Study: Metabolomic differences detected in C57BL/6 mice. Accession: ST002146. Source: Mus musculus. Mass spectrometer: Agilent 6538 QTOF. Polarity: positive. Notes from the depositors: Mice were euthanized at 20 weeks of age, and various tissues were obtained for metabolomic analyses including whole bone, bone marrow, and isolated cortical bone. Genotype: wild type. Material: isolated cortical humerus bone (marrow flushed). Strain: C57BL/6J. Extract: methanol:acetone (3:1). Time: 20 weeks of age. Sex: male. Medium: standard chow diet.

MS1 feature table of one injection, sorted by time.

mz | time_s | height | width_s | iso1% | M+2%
102.053 | 971 | 1.5e3 | 19 | - | -
269.129 | 973 | 1.4e3 | 45 | - | -
121.086 | 973 | 1.1e3 | 53 | - | -
137.106 | 974 | 2.0e3 | 26 | - | -
138.101 | 975 | 5.6e3 | 48 | - | -
120.964 | 975 | 2.6e3 | 33 | - | -
143.995 | 975 | 2.1e3 | 98 | - | -
130.155 | 977 | 1.8e3 | 11 | - | -
102.937 | 977 | 1.4e3 | 11 | - | -
164.992 | 979 | 1.6e3 | 8 | - | -
276.886 | 979 | 1.2e3 | 34 | - | -
137.102 | 981 | 2.1e3 | 12 | - | -
175.118 | 981 | 1.3e3 | 33 | - | -
218.915 | 982 | 1.6e3 | 14 | - | -
217.103 | 984 | 3.4e3 | 31 | - | -
123.962 | 984 | 2.0e3 | 19 | - | -
110.941 | 985 | 2.0e3 | 11 | - | -
143.991 | 985 | 1.8e3 | 19 | - | -
105.068 | 985 | 1.3e3 | 16 | - | -
101.068 | 988 | 1.2e3 | 10 | - | -
142.974 | 989 | 3.1e3 | 25 | - | -
138.097 | 990 | 4.9e3 | 50 | - | -
108.957 | 990 | 3.4e3 | 102 | - | -
150.123 | 990 | 2.2e3 | 35 | - | -
126.965 | 990 | 1.6e3 | 7 | - | -
114.951 | 992 | 2.1e3 | 15 | - | -
148.110 | 992 | 1.2e3 | 14 | - | -
164.992 | 994 | 1.4e3 | 10 | - | -
160.176 | 994 | 1.4e3 | 14 | - | -
240.953 | 997 | 2.2e3 | 31 | - | -
220.932 | 997 | 1.9e3 | 44 | - | -
300.910 | 997 | 1.3e3 | 99 | - | -
162.123 | 997 | 1.1e3 | 34 | - | -
102.937 | 999 | 1.2e3 | 14 | - | -
289.119 | 1000 | 1.2e3 | 22 | - | -
120.964 | 1001 | 3.3e3 | 35 | - | -
116.973 | 1001 | 2.1e3 | 52 | - | -
305.154 | 1003 | 1.5e3 | 25 | - | -
114.955 | 1005 | 1.9e3 | 23 | - | -
297.164 | 1005 | 1.3e3 | 40 | - | -
149.042 | 1005 | 1.1e3 | 23 | - | -
111.940 | 1007 | 1.8e3 | 48 | - | -
142.974 | 1008 | 3.1e3 | 12 | - | -
226.948 | 1008 | 2.6e3 | 38 | - | -
285.276 | 1008 | 2.1e3 | 25 | - | -
110.067 | 1009 | 2.2e3 | 20 | - | -
258.247 | 1009 | 1.3e3 | 25 | - | -
239.234 | 1009 | 1.1e3 | 45 | - | -
217.103 | 1011 | 3.6e3 | 19 | - | -
141.953 | 1011 | 2.8e3 | 35 | - | -
162.916 | 1011 | 1.8e3 | 5 | - | -
107.006 | 1012 | 3.4e3 | 54 | - | -
215.083 | 1012 | 1.1e3 | 25 | - | -
110.941 | 1014 | 2.4e3 | 31 | - | -
141.957 | 1018 | 2.7e3 | 15 | - | -
142.970 | 1018 | 2.3e3 | 8 | - | -
161.977 | 1018 | 2.0e3 | 19 | - | -
245.095 | 1018 | 1.6e3 | 67 | - | -
220.932 | 1019 | 1.3e3 | 19 | - | -
420.832 | 1019 | 1.2e3 | 33 | - | -
244.915 | 1023 | 3.6e3 | 140 | - | -
217.097 | 1023 | 3.5e3 | 26 | - | -
111.943 | 1024 | 1.8e3 | 12 | - | -
305.154 | 1024 | 1.7e3 | 11 | - | -
136.110 | 1026 | 2.9e3 | 37 | - | -
226.901 | 1026 | 1.9e3 | 18 | - | -
110.945 | 1027 | 2.0e3 | 18 | - | -
137.102 | 1027 | 1.9e3 | 15 | - | -
102.053 | 1027 | 1.8e3 | 23 | - | -
305.148 | 1031 | 1.6e3 | 18 | - | -
218.915 | 1034 | 1.7e3 | 19 | - | -
125.984 | 1034 | 1.7e3 | 34 | - | -
134.940 | 1034 | 1.3e3 | 8 | - | -
136.057 | 1035 | 3.2e3 | 20 | - | -
220.927 | 1035 | 1.4e3 | 7 | - | -
1521.953 | 1035 | 1.3e3 | 128 | - | -
193.159 | 1037 | 1.2e3 | 57 | - | -
138.101 | 1039 | 3.4e3 | 45 | - | -
285.276 | 1039 | 2.4e3 | 50 | - | -
130.998 | 1039 | 2.3e3 | 90 | - | -
111.940 | 1039 | 1.7e3 | 12 | - | -
231.249 | 1041 | 1.2e3 | 22 | - | -
258.247 | 1042 | 1.2e3 | 22 | - | -
150.123 | 1044 | 1.7e3 | 11 | - | -
134.940 | 1045 | 1.7e3 | 22 | - | -
193.991 | 1045 | 1.5e3 | 22 | - | -
148.906 | 1045 | 1.1e3 | 8 | - | -
114.088 | 1048 | 1.4e3 | 23 | - | -
245.095 | 1049 | 1.2e3 | 14 | - | -
320.893 | 1052 | 1.2e3 | 65 | - | -
319.219 | 1053 | 1.1e3 | 60 | - | -
149.901 | 1054 | 1.4e3 | 14 | - | -
217.103 | 1057 | 3.9e3 | 27 | - | -
162.916 | 1057 | 1.3e3 | 42 | - | -
133.004 | 1058 | 1.4e3 | 14 | - | -
420.839 | 1058 | 1.3e3 | 12 | - | -
305.154 | 1060 | 1.7e3 | 31 | - | -
214.136 | 1060 | 1.4e3 | 46 | - | -
152.901 | 1063 | 1.2e3 | 12 | - | -
141.957 | 1064 | 4.2e3 | 7 | - | -
109.099 | 1064 | 1.2e3 | 29 | - | -
294.896 | 1065 | 2.1e3 | 214 | - | -
161.981 | 1065 | 1.7e3 | 29 | - | -
136.057 | 1067 | 3.6e3 | 124 | - | -
120.968 | 1068 | 4.9e3 | 33 | - | -
158.976 | 1068 | 2.2e3 | 15 | - | -
198.909 | 1068 | 1.8e3 | 76 | - | -
172.861 | 1069 | 1.4e3 | 16 | - | -
205.905 | 1071 | 1.1e3 | 11 | - | -
110.941 | 1072 | 3.5e3 | 45 | - | -
142.974 | 1073 | 3.4e3 | 131 | - | -
138.097 | 1073 | 3.3e3 | 57 | - | -
111.943 | 1073 | 1.7e3 | 12 | - | -
149.901 | 1075 | 1.6e3 | 34 | - | -
217.097 | 1076 | 3.4e3 | 26 | - | -
285.271 | 1078 | 2.1e3 | 22 | - | -
137.102 | 1078 | 1.4e3 | 40 | - | -
217.103 | 1080 | 3.5e3 | 7 | - | -
178.903 | 1080 | 1.2e3 | 25 | - | -
297.164 | 1080 | 1.2e3 | 44 | - | -
120.964 | 1082 | 6.3e3 | 20 | - | -
285.276 | 1082 | 1.9e3 | 8 | - | -
248.893 | 1082 | 1.2e3 | 34 | - | -
99.998 | 1083 | 2.3e3 | 163 | - | -
134.891 | 1084 | 1.6e3 | 14 | - | -
226.948 | 1086 | 2.1e3 | 76 | - | -
143.995 | 1087 | 1.5e3 | 7 | - | -
168.933 | 1088 | 3.1e3 | 144 | - | -
172.856 | 1088 | 1.4e3 | 7 | - | -
215.119 | 1090 | 1.2e3 | 7 | - | -
141.953 | 1093 | 6.5e3 | 31 | - | -
204.884 | 1093 | 1.7e3 | 30 | - | -
128.069 | 1093 | 1.2e3 | 8 | - | -
201.883 | 1094 | 2.1e3 | 30 | - | -
231.905 | 1094 | 1.6e3 | 27 | - | -
105.008 | 1094 | 1.3e3 | 56 | - | -
217.103 | 1095 | 3.2e3 | 8 | - | -
126.961 | 1095 | 2.0e3 | 16 | - | -
150.912 | 1095 | 1.9e3 | 20 | - | -
191.938 | 1095 | 1.6e3 | 30 | - | -
220.932 | 1097 | 2.1e3 | 18 | - | -
110.067 | 1097 | 2.0e3 | 23 | - | -
114.088 | 1097 | 1.3e3 | 25 | - | -
192.937 | 1098 | 4.9e3 | 229 | - | -
111.940 | 1098 | 2.3e3 | 20 | - | -
149.905 | 1098 | 1.6e3 | 15 | - | -
297.158 | 1098 | 1.3e3 | 14 | - | -
138.994 | 1101 | 2.6e3 | 94 | - | -
285.271 | 1101 | 2.0e3 | 23 | - | -
124.963 | 1102 | 4.4e3 | 256 | - | -
102.937 | 1102 | 3.8e3 | 180 | - | -
152.055 | 1102 | 1.2e3 | 22 | - | -
161.977 | 1103 | 2.2e3 | 94 | - | -
425.210 | 1103 | 1.3e3 | 219 | - | -
125.984 | 1105 | 2.1e3 | 196 | - | -
248.893 | 1105 | 1.1e3 | 12 | - | -
217.857 | 1109 | 1.1e3 | 22 | - | -
166.936 | 1110 | 3.3e3 | 82 | - | -
137.106 | 1112 | 1.4e3 | 25 | - | -
172.856 | 1113 | 2.0e3 | 18 | - | -
190.927 | 1113 | 1.3e3 | 8 | - | -
160.176 | 1114 | 1.2e3 | 25 | - | -
269.129 | 1114 | 1.2e3 | 63 | - | -
217.103 | 1116 | 3.2e3 | 20 | - | -
231.905 | 1116 | 1.4e3 | 23 | - | -
130.155 | 1116 | 1.4e3 | 40 | - | -
210.901 | 1116 | 1.3e3 | 27 | - | -
277.210 | 1117 | 1.2e3 | 40 | - | -
150.912 | 1118 | 2.2e3 | 26 | - | -
149.042 | 1121 | 1.5e3 | 11 | - | -
128.069 | 1121 | 1.2e3 | 16 | - | -
1559.911 | 1123 | 1.4e3 | 291 | - | -
266.954 | 1123 | 1.3e3 | 80 | - | -
152.901 | 1124 | 1.9e3 | 50 | - | -
297.164 | 1124 | 1.3e3 | 27 | - | -
441.294 | 1124 | 1.2e3 | 18 | - | -
137.962 | 1125 | 3.2e3 | 184 | - | -
285.276 | 1125 | 1.9e3 | 12 | - | -
230.884 | 1127 | 4.6e3 | 133 | - | -
158.972 | 1128 | 2.9e3 | 18 | - | -
204.884 | 1128 | 2.0e3 | 7 | - | -
208.906 | 1128 | 2.0e3 | 45 | - | -
240.953 | 1128 | 1.9e3 | 15 | - | -
172.856 | 1128 | 1.8e3 | 12 | - | -
120.964 | 1129 | 7.7e3 | 15 | - | -
173.076 | 1131 | 1.2e3 | 23 | - | -
136.996 | 1132 | 6.8e3 | 102 | - | -
120.968 | 1133 | 7.8e3 | 44 | - | -
168.951 | 1133 | 3.1e3 | 25 | - | -
285.271 | 1133 | 2.0e3 | 26 | - | -
111.943 | 1135 | 2.4e3 | 38 | - | -
224.909 | 1135 | 1.3e3 | 11 | - | -
134.093 | 1136 | 1.2e3 | 10 | - | -
276.886 | 1136 | 1.2e3 | 26 | - | -
178.024 | 1137 | 2.3e3 | 63 | - | -
110.941 | 1139 | 6.0e3 | 151 | - | -
149.905 | 1139 | 1.8e3 | 11 | - | -
209.978 | 1139 | 1.5e3 | 23 | - | -
258.247 | 1139 | 1.3e3 | 14 | - | -
181.981 | 1140 | 6.4e3 | 219 | - | -
